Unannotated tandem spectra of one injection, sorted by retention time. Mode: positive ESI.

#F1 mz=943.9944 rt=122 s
224.9093: 75, 256.0154: 96, 363.1003: 102, 501.1671: 47, 501.1947: 71, 572.2158: 79, 573.1946: 41, 576.0844: 69, 597.5057: 308, 654.2133: 68, 733.1458: 90, 767.2612: 50, 810.1454: 57, 943.9954: 999

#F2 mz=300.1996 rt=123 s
95.0803: 190, 116.0684: 139, 133.0846: 411, 142.1256: 142, 177.1104: 200, 192.0739: 179, 221.1418: 147, 241.1414: 174, 257.2480: 251, 281.0468: 182, 283.1712: 999, 284.1760: 379, 298.1514: 139, 300.2005: 270

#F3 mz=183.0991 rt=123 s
114.9840: 106, 125.0552: 270, 127.0658: 165, 141.9526: 112, 159.9691: 414, 160.9639: 175, 165.0957: 338, 166.0901: 150, 177.9882: 106, 183.0993: 999

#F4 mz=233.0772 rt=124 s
185.0814: 83, 207.0795: 55, 233.0757: 999

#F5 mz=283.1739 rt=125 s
89.0572: 144, 95.0851: 56, 97.0240: 52, 133.0881: 159, 153.1236: 57, 177.1135: 160, 195.1197: 95, 209.1155: 46, 221.1411: 62, 243.2293: 45, 261.2388: 56, 265.1383: 53, 281.1393: 58, 283.1720: 999

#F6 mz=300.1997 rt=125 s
103.0330: 57, 107.0708: 44, 133.0826: 138, 147.0631: 44, 177.1049: 51, 207.1384: 55, 209.0765: 96, 225.1441: 55, 233.0983: 73, 248.0630: 65, 258.2557: 81, 283.1741: 999, 284.1735: 88, 300.1990: 78

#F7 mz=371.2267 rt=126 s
89.0595: 254, 133.0846: 353, 147.0626: 182, 177.1100: 548, 210.0256: 227, 243.0748: 200, 262.1095: 283, 287.1758: 160, 290.1047: 179, 307.0738: 160, 327.2023: 182, 369.1145: 187, 369.1947: 166, 371.2234: 999

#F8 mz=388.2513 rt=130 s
133.0846: 163, 177.1113: 156, 221.1386: 144, 245.0868: 137, 253.0900: 127, 254.1493: 127, 309.1925: 120, 327.2184: 165, 369.1264: 125, 371.0623: 146, 371.2311: 999, 372.2184: 263, 386.2311: 175, 388.2560: 604

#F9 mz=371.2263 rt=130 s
133.0867: 390, 177.1133: 84, 178.1183: 88, 200.1175: 87, 215.0263: 77, 219.0475: 96, 221.1432: 107, 239.0910: 73, 266.1368: 99, 324.2978: 87, 336.6744: 97, 337.1598: 139, 369.1125: 527, 371.2223: 999

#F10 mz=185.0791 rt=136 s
93.0688: 75, 125.0575: 58, 139.0409: 66, 153.0512: 394, 154.0583: 104, 161.1016: 34, 163.1166: 42, 167.1099: 49, 168.0991: 79, 169.0829: 29, 185.0785: 999

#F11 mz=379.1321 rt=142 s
116.1087: 48, 133.0923: 55, 170.1135: 51, 221.0533: 92, 221.1170: 45, 235.0434: 68, 259.0981: 70, 262.1464: 45, 277.1497: 41, 293.1792: 44, 319.1316: 82, 359.1050: 50, 377.1393: 999, 379.1313: 300

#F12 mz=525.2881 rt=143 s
237.1055: 28, 251.1229: 40, 253.1492: 28, 269.1202: 43, 279.1208: 30, 297.1282: 47, 311.1385: 31, 311.2716: 31, 360.0639: 33, 361.1341: 29, 378.1277: 32, 508.2576: 36, 522.3231: 31, 525.2911: 999

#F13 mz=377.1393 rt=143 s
133.0760: 333, 175.0864: 333, 198.1133: 364, 213.0789: 374, 253.0729: 482, 259.9856: 410, 275.0821: 271, 292.1041: 277, 315.1124: 266, 333.1315: 374, 336.1696: 282, 347.0983: 287, 359.1513: 266, 377.1397: 999

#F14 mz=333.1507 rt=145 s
108.0512: 67, 129.0979: 56, 149.0553: 113, 150.0559: 55, 181.0838: 75, 185.1153: 53, 235.0805: 59, 259.0989: 62, 301.0726: 54, 311.2034: 57, 317.0524: 54, 317.1093: 59, 323.0485: 58, 333.1485: 999

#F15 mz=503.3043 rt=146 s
89.0568: 492, 117.0843: 239, 133.0787: 634, 177.1082: 999, 178.1089: 317, 223.1522: 268, 233.0775: 246, 239.1467: 231, 249.1089: 376, 256.1143: 298, 265.1737: 250, 284.0917: 253, 319.0844: 417, 372.2033: 295

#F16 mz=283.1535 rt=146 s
97.0736: 428, 109.0636: 421, 149.0580: 584, 169.1202: 401, 177.1378: 544, 177.1848: 421, 193.1004: 394, 215.0664: 557, 242.0166: 496, 249.1482: 768, 265.1285: 985, 265.1954: 435, 265.2597: 734, 281.1232: 999

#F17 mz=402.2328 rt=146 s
89.0585: 115, 90.0619: 107, 103.0348: 148, 104.0408: 176, 133.0844: 331, 139.0736: 124, 165.1261: 105, 176.0886: 112, 297.1613: 105, 342.1904: 100, 367.1891: 185, 385.2014: 999, 386.2027: 199, 402.2285: 500

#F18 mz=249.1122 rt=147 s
98.0295: 598, 115.9528: 642, 147.1143: 660, 159.0054: 553, 175.0906: 473, 187.0779: 999, 189.0625: 481, 191.1463: 722, 192.0872: 598, 213.1167: 892, 218.0939: 481, 231.1157: 696, 231.1469: 473, 242.0392: 740

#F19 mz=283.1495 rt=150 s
139.0663: 32, 163.1415: 33, 193.1136: 34, 202.0855: 42, 223.2012: 34, 229.1021: 33, 243.2270: 59, 244.2350: 30, 247.1172: 51, 265.1352: 126, 265.2452: 32, 267.1154: 35, 281.1315: 92, 283.1489: 999

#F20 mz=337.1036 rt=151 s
127.1132: 53, 143.1235: 73, 166.0831: 69, 171.0959: 46, 171.1125: 47, 187.1441: 63, 237.0827: 44, 278.0883: 47, 292.0814: 78, 313.2044: 42, 319.1654: 49, 335.1505: 44, 335.1917: 47, 337.1031: 999

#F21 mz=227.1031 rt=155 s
95.0488: 89, 108.0800: 108, 127.0782: 235, 152.0563: 114, 161.0612: 261, 164.9468: 102, 173.1388: 75, 183.0831: 188, 189.0440: 161, 191.1333: 92, 199.1279: 102, 205.0915: 125, 209.0773: 75, 227.1028: 999

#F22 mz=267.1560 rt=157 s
97.0993: 23, 185.1157: 26, 187.0745: 61, 221.1127: 31, 221.1531: 25, 249.1100: 553, 249.1471: 65, 250.1144: 62, 265.1075: 29, 267.1550: 999

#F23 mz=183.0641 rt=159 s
95.0489: 290, 99.0392: 119, 123.0404: 345, 140.0471: 324, 141.9571: 172, 142.9562: 113, 155.0707: 417, 156.0684: 104, 159.9681: 75, 166.0133: 122, 168.1793: 107, 172.0460: 173, 173.0725: 72, 183.0629: 999

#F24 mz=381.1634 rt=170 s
133.0846: 156, 183.1452: 137, 187.1462: 242, 199.0991: 137, 233.1167: 270, 247.1316: 169, 250.1210: 205, 319.1119: 295, 361.1268: 265, 362.1692: 145, 363.1452: 246, 363.1787: 143, 379.1641: 214, 381.1656: 999

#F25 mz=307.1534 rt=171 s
135.0765: 81, 163.1030: 77, 167.0671: 127, 168.0746: 84, 177.0993: 89, 181.0444: 121, 202.1029: 81, 204.9946: 98, 262.1749: 129, 263.1641: 74, 267.1713: 79, 289.1493: 96, 305.1346: 89, 307.1501: 999

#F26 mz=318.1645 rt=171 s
107.0684: 527, 133.0864: 786, 149.0573: 490, 177.0559: 842, 179.1122: 675, 183.0609: 657, 187.0711: 999, 191.1082: 500, 204.0565: 638, 223.1422: 500, 239.1491: 823, 273.1188: 583, 301.1550: 842, 316.1713: 574

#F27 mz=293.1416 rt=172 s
139.0506: 217, 155.1056: 98, 158.1161: 88, 159.0337: 108, 161.0977: 169, 207.0539: 344, 219.0762: 108, 219.1171: 108, 233.0728: 272, 236.0916: 97, 251.0885: 127, 271.1343: 102, 277.0912: 253, 293.1449: 999

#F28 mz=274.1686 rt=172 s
89.0604: 999, 90.0607: 119, 107.0670: 145, 133.0882: 672, 135.0787: 133, 143.1095: 135, 177.1095: 137, 181.0461: 229, 204.1219: 113, 214.9609: 121, 221.1130: 125, 221.1398: 123, 255.2330: 131, 272.3248: 115

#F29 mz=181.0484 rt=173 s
121.0686: 71, 155.0676: 60, 164.0687: 63, 171.0617: 87, 172.0628: 78, 178.9859: 63, 181.0456: 999

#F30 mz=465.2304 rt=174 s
150.0686: 115, 151.0384: 94, 160.9885: 84, 167.0744: 87, 233.0703: 77, 239.1291: 80, 247.0933: 83, 251.1620: 90, 303.1217: 79, 371.1512: 83, 375.2100: 108, 445.2486: 93, 463.2136: 86, 465.2303: 999

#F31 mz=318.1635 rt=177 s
89.0589: 331, 127.1118: 101, 133.0841: 765, 162.0647: 113, 175.0611: 116, 178.1151: 103, 199.1236: 126, 201.1171: 135, 201.1706: 114, 221.1341: 127, 221.1544: 101, 233.0743: 121, 301.1606: 110, 318.1634: 999

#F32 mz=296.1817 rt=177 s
89.0582: 568, 109.0976: 50, 133.0847: 999, 134.0881: 46, 175.0916: 48, 177.1095: 713, 178.1142: 57, 194.9951: 87, 213.0111: 78, 221.1365: 199, 239.1439: 64, 253.1044: 48, 277.1291: 95, 279.1494: 64

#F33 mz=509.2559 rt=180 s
181.0481: 132, 267.1560: 999, 268.1548: 138, 509.2569: 284

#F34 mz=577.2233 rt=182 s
89.0592: 141, 133.0887: 178, 190.1220: 89, 197.0778: 164, 215.1082: 140, 303.0829: 108, 321.1367: 104, 337.0991: 161, 401.1492: 115, 445.1713: 135, 488.2170: 102, 525.2812: 121, 575.2030: 220, 577.2191: 999

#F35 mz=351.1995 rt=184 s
89.0589: 691, 133.0818: 999, 144.0745: 148, 166.0879: 306, 177.1079: 384, 203.1373: 155, 221.1355: 221, 233.1426: 146, 236.1455: 165, 251.1174: 155, 283.1724: 191, 298.1304: 163, 347.1605: 183, 349.1665: 149

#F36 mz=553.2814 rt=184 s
153.0548: 24, 167.0715: 51, 177.0907: 43, 178.0990: 23, 181.0441: 39, 193.0871: 81, 194.0932: 26, 211.0946: 26, 253.1610: 23, 323.1964: 29, 375.2065: 26, 550.3319: 39, 551.2817: 45, 553.2805: 999

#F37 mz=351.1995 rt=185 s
89.0581: 600, 131.0685: 159, 133.0845: 999, 134.0887: 153, 144.0744: 275, 166.0857: 238, 177.1105: 710, 195.1224: 228, 239.1521: 257, 249.1415: 131, 283.1738: 136, 333.2077: 159, 349.1587: 135, 349.1976: 126

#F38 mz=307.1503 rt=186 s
84.0772: 27, 95.0472: 26, 129.0993: 22, 164.0967: 22, 168.0757: 22, 176.0663: 25, 186.1208: 25, 199.1289: 25, 206.0907: 28, 216.0753: 25, 289.1454: 29, 289.1809: 24, 305.1298: 22, 307.1500: 999

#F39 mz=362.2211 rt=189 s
89.0582: 516, 115.0729: 61, 131.0697: 95, 133.0851: 999, 134.0871: 112, 147.1204: 58, 167.0681: 62, 175.0936: 49, 177.1112: 459, 199.1137: 48, 221.1373: 155, 239.1478: 151, 283.1749: 94, 327.2150: 55

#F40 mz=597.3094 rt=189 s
101.0603: 63, 105.0710: 64, 181.0495: 87, 235.0987: 77, 267.1252: 59, 283.1497: 96, 297.1694: 84, 307.1491: 73, 349.1765: 72, 351.1750: 113, 353.1948: 89, 413.1942: 58, 594.1644: 73, 597.3074: 999

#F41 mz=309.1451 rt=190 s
171.0988: 28, 273.1180: 43, 291.1317: 623, 291.1896: 27, 292.1321: 73, 307.1499: 239, 309.1439: 999

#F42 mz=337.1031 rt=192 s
129.0977: 60, 148.0326: 61, 187.1397: 61, 191.1293: 46, 204.0623: 45, 219.1365: 78, 231.0796: 61, 243.1325: 42, 261.1480: 39, 266.0814: 42, 320.1909: 45, 335.1788: 250, 335.2196: 67, 337.1028: 999

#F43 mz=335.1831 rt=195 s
138.0637: 182, 143.1075: 163, 145.0785: 358, 159.0336: 200, 167.0635: 265, 177.1233: 200, 178.9997: 185, 181.0507: 142, 188.1071: 253, 191.1071: 176, 221.1409: 148, 277.1480: 191, 298.1753: 154, 335.1868: 999

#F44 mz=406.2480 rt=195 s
89.0582: 877, 133.0827: 999, 134.0885: 151, 155.0957: 116, 177.1110: 998, 195.1192: 275, 221.1391: 191, 233.0798: 222, 251.0941: 124, 265.1675: 105, 283.1740: 307, 309.1880: 151, 327.1970: 127, 404.2062: 99

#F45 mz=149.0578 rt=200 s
106.0371: 88, 107.0469: 129, 149.0582: 999

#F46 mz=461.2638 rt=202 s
89.0587: 594, 99.0442: 310, 133.0842: 999, 166.0900: 484, 175.0769: 390, 177.1101: 715, 193.0518: 299, 210.0826: 352, 221.1382: 519, 235.0903: 288, 251.1689: 480, 257.1310: 310, 283.1757: 310, 442.2669: 409

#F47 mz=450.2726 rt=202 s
89.0603: 801, 133.0845: 999, 134.0834: 265, 155.0976: 275, 165.0882: 204, 175.0971: 380, 177.1100: 849, 208.0864: 322, 221.1441: 319, 251.1546: 220, 267.1501: 227, 288.1316: 281, 289.1429: 233, 325.1521: 211

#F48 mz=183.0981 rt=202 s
85.0691: 41, 119.0847: 141, 125.0613: 220, 156.1343: 413, 158.9091: 141, 159.9619: 307, 161.0923: 183, 176.9736: 141, 179.1096: 462, 183.0952: 999

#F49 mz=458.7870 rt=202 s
86.0933: 183, 95.0476: 156, 133.0859: 999, 153.0787: 152, 163.0955: 156, 177.1089: 355, 178.1163: 148, 199.0445: 191, 213.1185: 217, 239.1432: 150, 251.1469: 179, 309.1983: 169, 314.2239: 148, 456.6505: 152

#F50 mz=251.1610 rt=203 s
101.0567: 119, 109.0954: 163, 161.0569: 57, 167.1109: 154, 169.1191: 112, 175.1133: 93, 176.1349: 130, 187.1129: 117, 205.1536: 112, 215.0605: 110, 233.1597: 93, 235.0717: 88, 245.1093: 71, 251.1640: 999

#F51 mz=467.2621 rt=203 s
89.0583: 394, 133.0837: 498, 136.0760: 323, 183.0296: 269, 250.0971: 232, 251.1650: 262, 261.1349: 246, 261.1667: 286, 333.1647: 239, 432.2445: 282, 459.2848: 242, 465.2124: 303, 465.2519: 999, 467.2677: 949

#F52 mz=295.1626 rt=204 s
113.0946: 318, 127.0748: 364, 129.0582: 369, 157.0847: 338, 161.1355: 441, 177.1590: 348, 193.1222: 902, 217.1483: 323, 255.2298: 307, 256.0586: 364, 277.1609: 999, 278.1575: 625, 293.1335: 738, 293.2075: 671

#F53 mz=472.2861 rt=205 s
87.0456: 252, 89.0592: 625, 133.0845: 999, 134.0876: 308, 155.0578: 198, 160.0824: 191, 177.1091: 582, 193.0853: 198, 242.1424: 191, 259.0585: 188, 304.1837: 221, 311.1763: 193, 452.2256: 206, 469.2362: 193

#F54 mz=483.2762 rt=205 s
89.0570: 589, 102.0703: 237, 133.0844: 999, 134.0857: 311, 177.1103: 445, 178.1044: 269, 179.1287: 240, 185.0756: 451, 201.0966: 272, 251.1290: 231, 257.1179: 298, 384.1035: 227, 438.2981: 263, 481.2619: 826

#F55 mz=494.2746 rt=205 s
89.0592: 407, 133.0852: 999, 163.0400: 146, 175.0911: 153, 177.1074: 345, 195.1003: 167, 197.1299: 195, 221.1358: 151, 229.1164: 205, 265.1742: 160, 283.1730: 153, 293.1190: 167, 297.1503: 146, 323.1481: 150

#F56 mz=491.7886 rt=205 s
87.0415: 111, 89.0582: 245, 102.0674: 97, 117.0823: 91, 131.0721: 118, 133.0850: 999, 144.0777: 101, 173.0828: 118, 177.1116: 548, 221.1389: 238, 281.1381: 97, 337.1372: 102, 407.2066: 106, 435.2226: 111

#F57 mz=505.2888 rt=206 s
89.0570: 359, 102.0704: 141, 131.0670: 121, 133.0848: 999, 175.0942: 284, 177.1084: 832, 188.1015: 147, 191.1002: 159, 239.1472: 130, 283.1779: 145, 287.1396: 147, 288.1532: 120, 295.1471: 126, 463.2534: 190

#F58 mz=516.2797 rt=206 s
89.0628: 326, 90.0638: 133, 133.0833: 999, 177.1117: 715, 178.1084: 197, 193.1571: 143, 207.1461: 159, 211.1654: 493, 221.1326: 143, 239.1507: 188, 389.1600: 137, 424.6790: 130, 505.3022: 166, 516.2786: 598

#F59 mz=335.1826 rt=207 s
125.0564: 124, 165.0917: 103, 181.0519: 167, 222.1434: 87, 234.1584: 129, 247.1439: 91, 253.1344: 83, 257.1797: 122, 259.9798: 113, 272.0975: 86, 281.1626: 138, 333.1706: 89, 333.2052: 111, 335.1797: 999

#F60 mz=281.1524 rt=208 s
107.0482: 559, 119.0479: 218, 141.0524: 166, 165.0879: 164, 181.0533: 246, 185.1515: 164, 187.1076: 609, 195.0987: 213, 225.0853: 164, 263.1704: 172, 263.2281: 216, 279.1916: 202, 279.2347: 169, 281.1493: 999

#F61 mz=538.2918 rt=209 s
89.0593: 121, 117.0873: 145, 133.0846: 999, 137.0549: 103, 177.1105: 702, 219.1224: 101, 221.1346: 195, 265.1600: 145, 310.1352: 98, 459.2790: 121, 535.3102: 108, 535.3362: 119, 536.3658: 108, 538.2891: 777

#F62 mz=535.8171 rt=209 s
131.0680: 120, 133.0844: 999, 161.1210: 120, 177.1114: 332, 207.0627: 182, 221.0747: 139, 221.1400: 244, 237.0734: 133, 241.1485: 128, 279.1511: 139, 441.2446: 142, 453.2003: 131, 519.2923: 131, 533.2774: 124

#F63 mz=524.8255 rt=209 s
89.0577: 534, 103.0381: 152, 133.0862: 802, 175.0979: 183, 177.1105: 428, 181.0480: 999, 181.0811: 158, 182.0521: 177, 210.1219: 143, 251.0915: 149, 311.2292: 186, 343.1018: 199, 347.1754: 143, 523.2791: 195

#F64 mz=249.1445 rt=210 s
87.0412: 63, 95.0869: 90, 121.0607: 51, 147.1151: 55, 174.9949: 51, 176.1282: 60, 191.0623: 32, 197.9958: 45, 201.1031: 37, 207.0103: 64, 207.1017: 31, 217.0013: 33, 243.0540: 42, 249.1431: 999

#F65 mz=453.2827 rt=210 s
107.0845: 134, 109.0942: 132, 121.1005: 116, 141.0869: 127, 162.0919: 144, 165.0546: 104, 238.0692: 139, 261.2101: 118, 281.1646: 125, 305.1687: 141, 337.1632: 108, 437.1975: 135, 451.2614: 806, 453.2772: 999

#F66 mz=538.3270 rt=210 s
89.0572: 743, 133.0849: 999, 155.0949: 102, 175.0928: 165, 177.1122: 388, 178.1146: 155, 201.1295: 105, 221.1350: 232, 283.1656: 114, 327.1965: 166, 337.0988: 121, 349.1784: 132, 353.2089: 101, 397.2321: 100

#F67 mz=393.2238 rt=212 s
136.0741: 260, 153.0910: 229, 165.0597: 222, 225.1137: 219, 235.1191: 288, 237.1071: 281, 239.1633: 326, 262.1393: 239, 301.2233: 236, 310.1678: 250, 335.1472: 569, 336.1505: 253, 391.2081: 711, 393.2194: 999

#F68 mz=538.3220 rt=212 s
102.0708: 529, 103.0359: 308, 133.0871: 999, 137.0535: 337, 177.1108: 754, 179.0357: 296, 221.1405: 362, 226.0136: 300, 227.1695: 287, 268.1794: 296, 359.2426: 287, 535.3094: 341, 536.2922: 579, 538.3222: 537

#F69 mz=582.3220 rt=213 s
89.0575: 577, 101.0563: 224, 109.0639: 200, 133.0852: 881, 134.0864: 263, 177.1106: 999, 221.1363: 384, 265.1649: 389, 309.1768: 200, 563.2910: 188, 579.2684: 205, 579.8463: 224, 580.3159: 193, 582.3210: 601

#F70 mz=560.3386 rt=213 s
89.0593: 310, 107.0441: 214, 117.0928: 284, 133.0841: 999, 134.0838: 206, 177.0553: 203, 177.1131: 487, 183.0996: 226, 221.1131: 249, 237.1595: 200, 323.1856: 211, 397.1659: 223, 409.2098: 200, 558.2665: 272

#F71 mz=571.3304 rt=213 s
89.0571: 999, 117.0892: 260, 133.0838: 794, 177.1111: 999, 184.0699: 585, 201.1236: 271, 207.1203: 231, 221.1400: 480, 223.0985: 285, 243.0839: 234, 287.1987: 251, 371.2359: 237, 492.0242: 231, 569.3303: 374

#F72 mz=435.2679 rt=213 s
128.0664: 227, 133.0850: 223, 139.0707: 230, 143.1089: 213, 148.0547: 297, 151.1081: 286, 153.0550: 335, 231.1244: 227, 249.1446: 520, 365.1564: 223, 397.1344: 363, 400.1982: 241, 401.2247: 335, 435.2697: 999

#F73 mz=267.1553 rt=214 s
123.1125: 304, 137.0924: 816, 147.0830: 504, 169.0820: 469, 181.0436: 730, 184.1027: 617, 193.1208: 313, 205.1898: 330, 231.1640: 347, 233.1568: 321, 245.0682: 539, 249.1444: 999, 265.1354: 591

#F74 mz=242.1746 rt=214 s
187.1653: 105, 223.2005: 136, 240.0776: 50, 242.1708: 999

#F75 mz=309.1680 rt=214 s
85.1051: 520, 99.0426: 507, 134.9908: 416, 149.1339: 423, 165.1315: 402, 170.0050: 493, 173.1376: 437, 223.1251: 610, 249.1460: 999, 275.2049: 493, 291.1936: 430, 293.2102: 500, 307.1452: 992, 307.1923: 500

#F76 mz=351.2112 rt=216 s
94.0626: 70, 109.0646: 116, 119.0867: 83, 121.1005: 84, 127.0848: 57, 131.0872: 68, 133.1075: 80, 139.1006: 71, 179.1098: 55, 196.0995: 73, 322.1920: 77, 334.2116: 63, 349.2005: 526, 351.2141: 999

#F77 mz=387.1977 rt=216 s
89.0619: 304, 109.0983: 300, 124.0478: 358, 167.0720: 329, 183.0997: 584, 271.0542: 296, 310.2098: 280, 317.0591: 321, 333.2392: 280, 351.2121: 559, 359.1474: 654, 359.2453: 317, 385.1844: 456, 387.2016: 999

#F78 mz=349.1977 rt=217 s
125.0963: 61, 167.0283: 61, 203.1109: 81, 235.0979: 79, 239.1464: 89, 245.0655: 67, 307.1624: 59, 314.1774: 62, 327.1737: 71, 331.1830: 67, 332.0372: 59, 347.1837: 115, 347.2555: 103, 349.1987: 999

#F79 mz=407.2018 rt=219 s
103.0489: 68, 111.0434: 88, 115.0746: 95, 215.1282: 152, 251.1220: 526, 291.1719: 80, 293.1345: 119, 353.2766: 81, 363.1549: 85, 391.1760: 99, 391.2408: 89, 405.1901: 101, 405.2233: 110, 407.2015: 999

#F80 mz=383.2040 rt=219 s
123.0415: 469, 167.0670: 166, 181.0555: 174, 184.0768: 134, 197.0995: 124, 208.0718: 132, 225.1046: 121, 231.0473: 130, 357.6907: 176, 368.2476: 128, 381.1377: 122, 381.1803: 293, 381.2112: 182, 383.2062: 999

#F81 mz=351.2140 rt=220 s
101.0249: 53, 107.0850: 59, 137.0623: 65, 183.1125: 62, 184.1062: 55, 201.0919: 63, 211.1335: 114, 251.1676: 89, 313.0893: 54, 317.2129: 53, 332.1949: 65, 349.1511: 109, 349.1972: 542, 351.2125: 999

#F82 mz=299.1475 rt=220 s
133.0616: 264, 167.0927: 218, 177.0965: 311, 178.0895: 253, 197.0581: 214, 226.1537: 241, 257.2434: 999, 263.1510: 311, 264.1378: 295, 281.1415: 501, 294.0611: 233, 297.1493: 505, 297.2898: 237, 299.1495: 626

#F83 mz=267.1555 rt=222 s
81.0657: 161, 123.0408: 101, 133.1059: 222, 162.1349: 131, 175.1392: 48, 178.0921: 35, 190.1339: 204, 221.1933: 184, 249.1593: 159, 249.1893: 83, 251.2024: 96, 251.2333: 71, 265.1384: 108, 267.1591: 999

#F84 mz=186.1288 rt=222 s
105.0293: 67, 109.0601: 150, 125.0553: 167, 125.1001: 172, 127.0934: 105, 134.9551: 136, 143.9631: 95, 146.1033: 83, 167.1018: 160, 167.1410: 188, 181.1293: 200, 186.1286: 999

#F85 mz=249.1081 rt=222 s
120.0486: 51, 153.0907: 61, 158.9936: 32, 171.1152: 63, 207.1745: 28, 231.1397: 170, 245.1103: 32, 249.1068: 999

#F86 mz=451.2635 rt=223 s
113.0623: 67, 114.0566: 81, 152.1037: 76, 235.1154: 76, 243.1231: 72, 251.1255: 104, 308.1552: 77, 419.2345: 77, 433.2560: 74, 434.2641: 69, 435.2612: 126, 449.2165: 174, 449.2529: 198, 451.2642: 999

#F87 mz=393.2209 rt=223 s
97.0663: 79, 99.0457: 112, 101.0589: 77, 123.0754: 97, 132.0910: 81, 149.0170: 79, 155.1029: 88, 197.1246: 89, 225.1410: 142, 303.1784: 77, 391.1628: 176, 391.2036: 221, 391.2537: 126, 393.2198: 999

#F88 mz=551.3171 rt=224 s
133.0878: 318, 167.1103: 209, 199.0345: 181, 249.1044: 204, 251.1342: 274, 263.1205: 204, 307.1461: 240, 351.1732: 194, 389.1981: 214, 397.1727: 178, 461.8708: 173, 481.2694: 175, 549.2968: 550, 551.3170: 999

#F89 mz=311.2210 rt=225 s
127.0710: 197, 147.1129: 178, 155.1042: 183, 189.1213: 180, 193.1581: 160, 211.1647: 749, 231.0696: 158, 257.1819: 181, 275.2050: 380, 293.2049: 699, 294.2094: 195, 309.1611: 139, 309.2012: 160, 311.2180: 999

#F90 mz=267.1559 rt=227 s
101.0181: 56, 121.0958: 62, 132.8684: 31, 177.0821: 74, 185.1413: 41, 189.1283: 94, 215.1093: 53, 225.0675: 53, 233.0584: 75, 243.9729: 43, 249.1173: 107, 249.1517: 129, 249.1776: 101, 267.1536: 999

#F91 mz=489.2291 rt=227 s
89.0655: 226, 103.0350: 278, 131.0690: 210, 133.0864: 800, 147.0551: 199, 177.1103: 314, 179.1132: 206, 185.1199: 219, 205.1217: 244, 209.0774: 199, 262.1472: 237, 343.2419: 282, 453.2832: 230, 489.2263: 999

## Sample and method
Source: Homo sapiens
MS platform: maXis
Preparation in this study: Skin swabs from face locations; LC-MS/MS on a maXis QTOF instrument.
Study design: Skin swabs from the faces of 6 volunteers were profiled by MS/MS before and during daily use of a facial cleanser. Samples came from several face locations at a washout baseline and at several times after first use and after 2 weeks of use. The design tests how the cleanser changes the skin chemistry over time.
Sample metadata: time: day 1, 0 hours after first use; treatment: Colgate facial cleanser; material: facial skin swab
Title: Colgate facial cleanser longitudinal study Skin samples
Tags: Facial cleanser, skin, temporal
Repository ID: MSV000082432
